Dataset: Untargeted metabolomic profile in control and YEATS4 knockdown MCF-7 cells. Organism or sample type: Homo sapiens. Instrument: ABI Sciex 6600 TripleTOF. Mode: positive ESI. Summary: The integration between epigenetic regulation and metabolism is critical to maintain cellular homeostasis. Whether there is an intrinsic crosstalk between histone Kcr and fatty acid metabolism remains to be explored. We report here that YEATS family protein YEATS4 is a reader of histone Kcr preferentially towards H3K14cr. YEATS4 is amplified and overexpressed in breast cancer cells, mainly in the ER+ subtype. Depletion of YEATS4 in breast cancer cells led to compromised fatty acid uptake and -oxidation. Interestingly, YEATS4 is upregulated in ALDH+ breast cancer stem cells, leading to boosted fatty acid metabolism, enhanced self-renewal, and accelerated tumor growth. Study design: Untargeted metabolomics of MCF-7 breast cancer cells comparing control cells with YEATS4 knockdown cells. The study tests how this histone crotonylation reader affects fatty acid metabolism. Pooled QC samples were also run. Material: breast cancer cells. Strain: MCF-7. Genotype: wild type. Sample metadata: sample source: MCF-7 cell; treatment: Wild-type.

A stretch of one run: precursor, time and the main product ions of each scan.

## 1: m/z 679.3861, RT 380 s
679.395 (999), 352.064 (578), 372.043 (266), 659.155 (266), 136.064 (177), 155.078 (177), 309.095 (177), 436.189 (177), 129.103 (89), 170.875 (89)

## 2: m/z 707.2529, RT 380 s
365.120 (999), 679.380 (137), 400.052 (69), 45.008 (34), 49.979 (34), 129.106 (34), 184.071 (34), 226.825 (34), 228.005 (34), 239.148 (34)

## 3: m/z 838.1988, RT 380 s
331.182 (999), 691.116 (378), 308.108 (284), 365.125 (284), 428.062 (284), 229.115 (189), 357.252 (189), 43.982 (94), 157.055 (94), 159.103 (94)

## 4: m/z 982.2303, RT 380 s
675.134 (999), 109.074 (38), 283.287 (38), 308.103 (38), 330.096 (38), 622.673 (38), 676.135 (38), 780.728 (38), 800.561 (38), 838.217 (38)

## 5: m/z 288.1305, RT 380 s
156.083 (999), 110.074 (613), 185.043 (271), 84.047 (163), 70.067 (109), 93.050 (109), 95.063 (109), 130.053 (109), 56.044 (54), 57.072 (54)

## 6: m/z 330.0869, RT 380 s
330.084 (999), 285.059 (728), 201.036 (633), 312.077 (468), 313.059 (449), 152.036 (237), 237.038 (231), 273.063 (218), 255.054 (192), 256.034 (180)

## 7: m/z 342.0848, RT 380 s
330.086 (999), 285.062 (818), 312.080 (749), 313.056 (671), 201.040 (448), 255.056 (448), 256.038 (448), 70.068 (336), 85.033 (336), 91.040 (336)

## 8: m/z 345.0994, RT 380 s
345.098 (999), 181.993 (533), 310.062 (533), 173.095 (400), 199.016 (400), 70.070 (266), 86.064 (266), 98.022 (266), 168.017 (266), 169.968 (266)

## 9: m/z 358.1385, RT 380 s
104.111 (999), 184.083 (412), 86.097 (110), 358.137 (82), 84.044 (55), 101.025 (55), 103.041 (55), 125.005 (55), 130.056 (55), 175.057 (55)

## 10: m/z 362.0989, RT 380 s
184.077 (999), 86.099 (767), 344.094 (739), 266.999 (605), 125.003 (523), 362.095 (519), 285.009 (439), 266.102 (428), 166.065 (351), 60.083 (281)

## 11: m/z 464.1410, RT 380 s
249.039 (999), 375.075 (999), 156.088 (799), 231.018 (799), 145.053 (599), 331.075 (599), 85.030 (400), 91.042 (400), 127.040 (400), 162.031 (400)

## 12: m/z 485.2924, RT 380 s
485.291 (999), 339.215 (875), 147.078 (408), 240.142 (408), 352.070 (408), 246.153 (245), 130.055 (163), 235.131 (163), 311.214 (163), 321.215 (163)

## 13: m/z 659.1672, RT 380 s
352.067 (999), 330.086 (86), 223.025 (21), 334.056 (21), 456.217 (21), 485.282 (21), 505.317 (21), 615.376 (21), 641.138 (21)

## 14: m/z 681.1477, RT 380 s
374.049 (999), 352.072 (327), 134.819 (49), 223.017 (49), 330.094 (49), 428.053 (49), 566.398 (49), 95.912 (25), 137.061 (25), 147.088 (25)

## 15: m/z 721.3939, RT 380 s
721.385 (999), 374.058 (252), 147.890 (126), 675.656 (126), 680.927 (126), 681.118 (126), 61.066 (63), 79.010 (63), 130.881 (63), 259.810 (63)

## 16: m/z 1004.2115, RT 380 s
697.107 (999), 1004.225 (207), 721.408 (124), 330.086 (83), 112.064 (41), 114.907 (41), 123.017 (41), 263.075 (41), 328.926 (41), 331.083 (41)

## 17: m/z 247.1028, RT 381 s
84.048 (999), 130.055 (590), 138.058 (375), 101.025 (171), 136.067 (138), 100.043 (110), 85.031 (83), 55.023 (55), 70.067 (55), 83.060 (55)

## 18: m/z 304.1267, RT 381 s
84.047 (999), 134.048 (114), 60.045 (110), 143.083 (109), 129.068 (62), 83.064 (57), 171.084 (53), 126.058 (52), 227.071 (39), 130.053 (31)

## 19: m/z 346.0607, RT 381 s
98.987 (999), 70.069 (685), 199.977 (265), 217.003 (265), 171.123 (199), 181.037 (199), 183.013 (199), 227.028 (199), 283.022 (199), 289.033 (199)

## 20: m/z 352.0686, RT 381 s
223.021 (999), 335.040 (611), 301.049 (558), 307.041 (446), 334.063 (446), 116.016 (335), 205.996 (335), 70.069 (223), 120.007 (223), 181.033 (223)

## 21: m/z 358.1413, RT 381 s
104.111 (999), 184.077 (826), 86.100 (271), 125.005 (186), 358.137 (149), 70.067 (89), 341.102 (89), 60.083 (59), 84.083 (59), 175.070 (59)

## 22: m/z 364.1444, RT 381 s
171.080 (999), 130.055 (898), 163.063 (662), 243.050 (662), 177.039 (529), 305.091 (529), 347.117 (529), 84.043 (397), 85.033 (397), 91.040 (397)

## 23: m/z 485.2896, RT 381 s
365.118 (999), 485.294 (301), 339.221 (162), 240.140 (135), 147.085 (96), 246.155 (96), 321.205 (96), 129.107 (72), 352.051 (72), 84.083 (48)

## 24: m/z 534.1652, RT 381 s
534.159 (999), 436.116 (479), 258.066 (423), 361.079 (338), 89.059 (169), 99.064 (169), 151.053 (169), 155.036 (169), 156.086 (169), 226.089 (169)

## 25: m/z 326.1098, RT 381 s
193.072 (999), 211.082 (999), 194.048 (666), 222.786 (666), 224.815 (666), 225.000 (666), 227.168 (666), 229.191 (666), 236.113 (666), 44.074 (333)

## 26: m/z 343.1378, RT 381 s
70.069 (999), 91.041 (999), 127.094 (999), 85.032 (749), 145.057 (749), 155.089 (749), 61.032 (500), 71.067 (500), 95.090 (500), 97.034 (500)

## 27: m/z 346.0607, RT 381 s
98.986 (999), 70.065 (859), 245.125 (430), 171.119 (252), 199.975 (252), 217.003 (252), 181.035 (189), 183.013 (189), 227.024 (189), 283.020 (189)

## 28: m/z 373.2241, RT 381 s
129.104 (999), 70.068 (140), 84.084 (140), 310.025 (105), 373.227 (105), 116.082 (70), 147.117 (70), 181.037 (70), 198.129 (70), 218.014 (70)

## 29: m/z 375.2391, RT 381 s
201.133 (999), 130.087 (699), 129.108 (543), 147.117 (543), 84.083 (435), 86.097 (326), 219.999 (326), 70.067 (217), 244.171 (217), 260.211 (217)

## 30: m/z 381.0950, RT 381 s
375.222 (999), 110.073 (666), 196.016 (666), 201.127 (666), 226.117 (666), 259.085 (666), 266.122 (666), 48.954 (333), 70.067 (333), 74.077 (333)

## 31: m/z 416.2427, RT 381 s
416.244 (999), 175.124 (201), 269.137 (160), 286.169 (153), 268.151 (95), 101.075 (83), 242.122 (83), 70.068 (67), 86.061 (67), 112.092 (67)

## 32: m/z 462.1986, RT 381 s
120.069 (999), 74.063 (637), 341.033 (573), 416.252 (309), 73.048 (231), 130.056 (231), 207.040 (154), 244.179 (154), 374.216 (154), 429.101 (154)

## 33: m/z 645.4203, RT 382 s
645.423 (999), 499.342 (105), 52.035 (52), 62.996 (52), 67.942 (52), 73.044 (52), 108.106 (52), 130.050 (52), 157.080 (52), 163.034 (52)

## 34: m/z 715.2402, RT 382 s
455.261 (999), 645.420 (314), 330.081 (209), 550.303 (209), 627.329 (209), 64.085 (105), 74.937 (105), 183.159 (105), 184.081 (105), 212.141 (105)

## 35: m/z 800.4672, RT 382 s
455.261 (999), 715.396 (999), 164.077 (666), 330.087 (666), 480.298 (666), 715.246 (666), 124.079 (333), 168.074 (333), 169.010 (333), 209.138 (333)

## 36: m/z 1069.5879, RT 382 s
1069.579 (999), 594.410 (120), 800.435 (120), 205.015 (60), 286.195 (60), 343.258 (60), 358.315 (60), 364.302 (60), 391.364 (60), 397.871 (60)

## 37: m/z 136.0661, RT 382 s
119.041 (999), 136.065 (259), 92.025 (135), 94.042 (135), 109.013 (108), 65.016 (81), 67.032 (81), 91.054 (81), 43.921 (27), 53.999 (27)

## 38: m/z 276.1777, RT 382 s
175.124 (999), 70.065 (660), 158.094 (521), 74.062 (512), 146.088 (426), 60.057 (239), 116.073 (212), 100.075 (167), 112.090 (139), 130.103 (139)

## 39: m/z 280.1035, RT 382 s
104.109 (999), 221.025 (496), 149.029 (389), 150.033 (352), 86.099 (232), 57.071 (142), 84.082 (85), 201.046 (85), 202.057 (85), 56.047 (57)

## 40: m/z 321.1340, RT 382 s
148.051 (999), 157.064 (477), 131.020 (358), 84.043 (238), 86.100 (238), 102.039 (238), 104.108 (238), 130.055 (238), 149.031 (238), 150.033 (238)

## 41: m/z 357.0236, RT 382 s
143.085 (999), 247.109 (906), 297.003 (771), 311.014 (551), 357.026 (527), 160.069 (335), 201.094 (335), 267.027 (335), 229.164 (268), 70.070 (201)

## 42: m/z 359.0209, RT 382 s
247.102 (999), 143.085 (875), 299.002 (851), 160.062 (500), 201.096 (400), 313.017 (400), 157.103 (300), 209.002 (300), 255.012 (300), 269.028 (300)

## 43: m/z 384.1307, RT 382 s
252.082 (999), 234.072 (64), 188.065 (39), 206.068 (32), 136.065 (31), 162.085 (22), 192.060 (22)

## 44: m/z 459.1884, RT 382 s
459.194 (999), 252.080 (531), 339.135 (170), 358.135 (142), 123.055 (113), 234.072 (85), 243.107 (85), 397.188 (85), 156.083 (57), 239.079 (57)

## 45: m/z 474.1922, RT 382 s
327.131 (999), 459.188 (97), 345.148 (73), 326.123 (49), 397.193 (49), 70.067 (24), 100.922 (24), 118.115 (24), 129.111 (24), 130.058 (24)

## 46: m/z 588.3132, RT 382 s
213.126 (999), 385.233 (262), 280.108 (157), 281.101 (157), 327.134 (157), 70.064 (105), 186.083 (105), 270.150 (105), 474.265 (105), 84.998 (52)

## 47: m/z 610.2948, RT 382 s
610.304 (999), 355.088 (127), 221.094 (67), 281.063 (67), 302.140 (67), 303.153 (50), 308.108 (50), 179.054 (34), 213.137 (34), 309.111 (34)

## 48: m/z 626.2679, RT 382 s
626.273 (999), 610.293 (228), 325.139 (71), 355.080 (71), 129.109 (35), 136.060 (35), 147.074 (35), 199.860 (35), 218.162 (35), 221.086 (35)

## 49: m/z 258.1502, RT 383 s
104.111 (999), 125.005 (329), 86.100 (224), 184.083 (119), 60.084 (77), 166.072 (75), 98.987 (26)

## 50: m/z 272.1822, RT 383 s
104.111 (999), 125.005 (413), 70.068 (392), 175.124 (242), 184.081 (193), 116.074 (192), 86.100 (168), 255.155 (122), 166.068 (107), 112.089 (86)

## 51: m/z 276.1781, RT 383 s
175.124 (999), 116.076 (687), 74.062 (608), 70.067 (509), 146.088 (383), 60.055 (257), 144.082 (253), 100.080 (249), 158.100 (208), 112.087 (207)

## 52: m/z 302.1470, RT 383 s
86.062 (999), 143.086 (856), 132.069 (228), 245.120 (159), 171.086 (93), 58.068 (29), 285.119 (29), 68.052 (21), 70.067 (21)

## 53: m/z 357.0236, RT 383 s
247.098 (999), 160.066 (597), 311.011 (588), 297.006 (470), 132.071 (450), 267.027 (306), 201.096 (258), 70.067 (206), 143.088 (155), 207.002 (155)

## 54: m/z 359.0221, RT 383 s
247.107 (999), 298.995 (776), 359.023 (712), 313.017 (570), 143.086 (473), 160.069 (407), 86.060 (244), 132.066 (244), 201.096 (244), 255.012 (244)

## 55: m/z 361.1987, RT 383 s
361.197 (999), 158.098 (509), 215.121 (415), 175.124 (380), 70.067 (290), 112.090 (260), 116.074 (250), 100.053 (197), 115.091 (147), 172.115 (120)

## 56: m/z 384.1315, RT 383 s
252.080 (999), 361.202 (160), 158.098 (75), 215.121 (73), 234.068 (58), 175.124 (45), 162.086 (44), 343.185 (30), 172.115 (29), 192.058 (27)

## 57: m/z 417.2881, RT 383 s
417.288 (999), 189.169 (141), 252.082 (131), 130.090 (76), 86.101 (35), 60.086 (31), 84.087 (18), 175.121 (18), 245.125 (18), 287.166 (18)

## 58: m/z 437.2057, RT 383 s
126.058 (999), 417.277 (852), 217.088 (574), 216.105 (401), 204.092 (360), 234.118 (354), 84.047 (196), 199.076 (196), 87.059 (147), 120.073 (147)

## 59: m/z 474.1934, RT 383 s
327.131 (999), 345.143 (68), 126.060 (27), 259.117 (27), 280.939 (27), 341.040 (27), 344.086 (27), 436.839 (27), 456.164 (27), 457.266 (27)

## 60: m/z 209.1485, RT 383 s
86.098 (999), 84.083 (942), 44.050 (263), 60.084 (263), 88.046 (263), 130.095 (263), 67.058 (197), 69.074 (197), 43.019 (132), 70.029 (132)

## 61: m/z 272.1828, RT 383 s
70.065 (999), 112.087 (211), 213.126 (168), 116.074 (161), 175.126 (159), 98.064 (93), 195.122 (93), 60.055 (70), 165.994 (70), 181.992 (70)

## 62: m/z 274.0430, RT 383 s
98.987 (999), 85.033 (288), 70.067 (216), 165.007 (216), 170.007 (216), 58.066 (144), 84.046 (144), 97.031 (144), 175.126 (144), 69.035 (72)

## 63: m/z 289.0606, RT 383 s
186.029 (999), 243.048 (721), 112.023 (577), 140.025 (577), 158.033 (577), 157.082 (433), 215.059 (433), 110.075 (288), 111.079 (288), 150.074 (288)

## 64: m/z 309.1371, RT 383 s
76.023 (999), 84.047 (383), 162.026 (266), 163.032 (254), 77.027 (239), 85.048 (173), 116.020 (151), 144.014 (124), 117.025 (121), 130.051 (118)

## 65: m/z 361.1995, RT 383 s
361.200 (999), 158.098 (671), 175.126 (471), 215.123 (470), 70.067 (358), 112.090 (255), 116.076 (245), 100.053 (206), 115.091 (146), 169.065 (126)

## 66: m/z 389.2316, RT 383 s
361.202 (999), 175.124 (468), 158.098 (340), 70.068 (294), 215.119 (247), 274.191 (235), 116.077 (162), 115.088 (148), 173.099 (138), 343.187 (104)

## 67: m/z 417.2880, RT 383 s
417.288 (999), 189.165 (123), 60.083 (44), 130.088 (44), 86.096 (29), 84.082 (18), 245.125 (18), 201.135 (13), 229.128 (13), 158.102 (9)

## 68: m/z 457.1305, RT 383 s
417.291 (999), 156.081 (375), 439.124 (259), 359.154 (207), 189.171 (156), 213.128 (156), 430.861 (156), 457.131 (156), 110.075 (104), 129.109 (104)

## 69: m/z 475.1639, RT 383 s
475.169 (999), 328.134 (791), 327.134 (177), 359.146 (71), 70.064 (35), 86.101 (35), 91.996 (35), 104.106 (35), 149.012 (35), 156.078 (35)

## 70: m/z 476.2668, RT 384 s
476.269 (999), 175.128 (100), 229.138 (100), 329.132 (100), 432.242 (100), 458.258 (100), 116.073 (75), 328.134 (75), 134.052 (50), 213.104 (50)

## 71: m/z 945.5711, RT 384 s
945.565 (999), 476.266 (327), 82.092 (109), 179.829 (109), 239.757 (109), 280.075 (109), 329.145 (109), 330.173 (109), 365.986 (109), 427.368 (109)

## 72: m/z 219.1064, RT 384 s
84.047 (999), 128.075 (251), 98.980 (201), 90.062 (151), 156.079 (151), 44.052 (100), 82.067 (100), 85.031 (100), 130.055 (100), 41.028 (50)

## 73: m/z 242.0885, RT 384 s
86.099 (999), 184.079 (853), 137.003 (552), 166.066 (503), 104.109 (352), 125.003 (287), 106.993 (274), 60.083 (150), 71.074 (99), 165.003 (73)

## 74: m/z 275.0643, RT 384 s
113.003 (999), 137.005 (213), 184.079 (192), 86.099 (152), 94.992 (152), 166.066 (122), 81.035 (91), 71.074 (61), 98.973 (61), 106.990 (61)

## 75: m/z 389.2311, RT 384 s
175.122 (999), 274.198 (757), 187.116 (278), 70.067 (166), 111.047 (166), 72.081 (111), 112.997 (111), 115.039 (111), 116.076 (111), 129.064 (111)

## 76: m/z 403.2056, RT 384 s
70.069 (999), 171.121 (610), 148.066 (488), 112.090 (366), 175.130 (366), 147.081 (244), 158.098 (244), 184.075 (244), 205.081 (244), 225.065 (244)

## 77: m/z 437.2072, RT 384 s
126.060 (999), 216.109 (851), 217.092 (480), 204.092 (379), 234.113 (379), 168.074 (303), 84.051 (228), 138.058 (228), 186.081 (228), 199.072 (228)

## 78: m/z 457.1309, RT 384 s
156.085 (999), 439.129 (978), 213.134 (893), 359.156 (893), 414.130 (536), 70.071 (357), 109.080 (357), 110.070 (357), 243.102 (357), 287.706 (357)

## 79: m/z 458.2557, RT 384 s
458.258 (999), 197.110 (276), 361.197 (199), 343.184 (169), 116.071 (108), 255.153 (108), 440.110 (81), 70.067 (54), 113.076 (54), 115.093 (54)

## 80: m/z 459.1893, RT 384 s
459.188 (999), 358.134 (93), 243.100 (82), 339.145 (67), 397.184 (51), 123.053 (49), 226.074 (49), 312.127 (39), 441.181 (39), 239.074 (29)

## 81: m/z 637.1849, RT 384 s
330.084 (999), 459.197 (235), 358.140 (95), 410.258 (95), 508.101 (95), 86.099 (47), 115.068 (47), 133.061 (47), 172.113 (47), 211.811 (47)

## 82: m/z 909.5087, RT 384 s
909.514 (999), 330.091 (363), 428.213 (242), 75.088 (121), 115.900 (121), 141.818 (121), 233.155 (121), 275.325 (121), 289.074 (121), 301.169 (121)

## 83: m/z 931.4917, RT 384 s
909.501 (999), 133.853 (500), 154.002 (500), 241.735 (500), 255.914 (500), 277.327 (500), 309.968 (500), 320.951 (500), 330.079 (500), 341.094 (500)

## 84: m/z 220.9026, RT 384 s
62.929 (999), 151.871 (999), 204.120 (999), 179.878 (666), 187.100 (666), 189.103 (666), 207.884 (666), 42.035 (333), 72.079 (333), 73.050 (333)

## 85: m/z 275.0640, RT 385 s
113.003 (999), 109.032 (64), 85.030 (51), 94.993 (51), 81.037 (38), 155.033 (38), 129.069 (26), 159.199 (26)

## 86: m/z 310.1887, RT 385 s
78.020 (999), 84.047 (493), 76.023 (385), 130.055 (260), 164.023 (252), 118.014 (247), 70.068 (126), 144.031 (118), 116.019 (105), 146.016 (100)

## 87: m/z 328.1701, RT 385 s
130.055 (999), 70.067 (964), 78.021 (589), 118.016 (589), 144.034 (589), 173.099 (589), 281.061 (589), 84.044 (442), 98.989 (442), 124.007 (442)

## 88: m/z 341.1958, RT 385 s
70.068 (999), 244.138 (799), 176.149 (400), 220.965 (400), 279.153 (400), 65.881 (200), 85.033 (200), 98.980 (200), 102.063 (200), 102.931 (200)

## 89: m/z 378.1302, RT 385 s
223.115 (999), 86.064 (164), 134.102 (123), 179.114 (123), 85.034 (82), 110.074 (82), 122.068 (82), 130.085 (82), 135.082 (82), 140.075 (82)

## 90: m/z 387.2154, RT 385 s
97.032 (999), 346.049 (999), 46.067 (666), 115.092 (666), 116.072 (666), 136.064 (666), 179.117 (666), 185.066 (666), 202.087 (666), 203.153 (666)

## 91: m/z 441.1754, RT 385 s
144.070 (999), 136.069 (481), 70.067 (361), 127.092 (361), 250.100 (361), 298.103 (361), 98.060 (240), 130.056 (240), 208.070 (240), 225.095 (240)

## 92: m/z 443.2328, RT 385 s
70.068 (999), 227.111 (630), 181.109 (504), 199.111 (504), 310.156 (504), 116.076 (252), 136.067 (252), 144.075 (252), 213.132 (252), 231.099 (252)

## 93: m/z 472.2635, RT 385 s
129.107 (999), 211.130 (599), 72.081 (400), 84.085 (400), 244.144 (400), 322.163 (400), 357.265 (400), 375.214 (400), 116.068 (200), 147.083 (200)

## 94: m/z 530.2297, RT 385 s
530.233 (999), 45.030 (80), 86.100 (80), 397.193 (80), 410.184 (80), 411.170 (80), 429.197 (80), 472.308 (80), 65.084 (40), 70.007 (40)

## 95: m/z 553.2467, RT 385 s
530.223 (999), 478.126 (666), 169.066 (333), 174.027 (333), 209.105 (333), 246.049 (333), 281.077 (333), 282.054 (333), 296.078 (333), 307.033 (333)

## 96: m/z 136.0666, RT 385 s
119.041 (999), 92.028 (207), 109.055 (105), 67.031 (63), 94.045 (63), 65.018 (42), 91.056 (42), 43.021 (21), 44.025 (21), 45.047 (21)

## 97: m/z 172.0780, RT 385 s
100.043 (999), 56.053 (663), 82.031 (455), 119.041 (455), 80.049 (227), 81.072 (227), 83.064 (227), 93.047 (227), 97.078 (227), 124.089 (227)

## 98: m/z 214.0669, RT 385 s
70.066 (999), 71.070 (999), 96.045 (400), 158.094 (400), 56.053 (200), 56.966 (200), 60.059 (200), 72.085 (200), 77.042 (200), 86.078 (200)

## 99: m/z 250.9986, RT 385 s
223.985 (999), 196.975 (641), 130.056 (395), 84.047 (152), 98.061 (152), 122.085 (114), 124.079 (114), 151.864 (114), 207.884 (114), 216.122 (114)

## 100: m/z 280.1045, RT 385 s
221.025 (999), 104.108 (792), 150.031 (471), 149.029 (416), 86.100 (294), 280.105 (117), 57.070 (88), 201.051 (88), 70.066 (59), 76.040 (59)
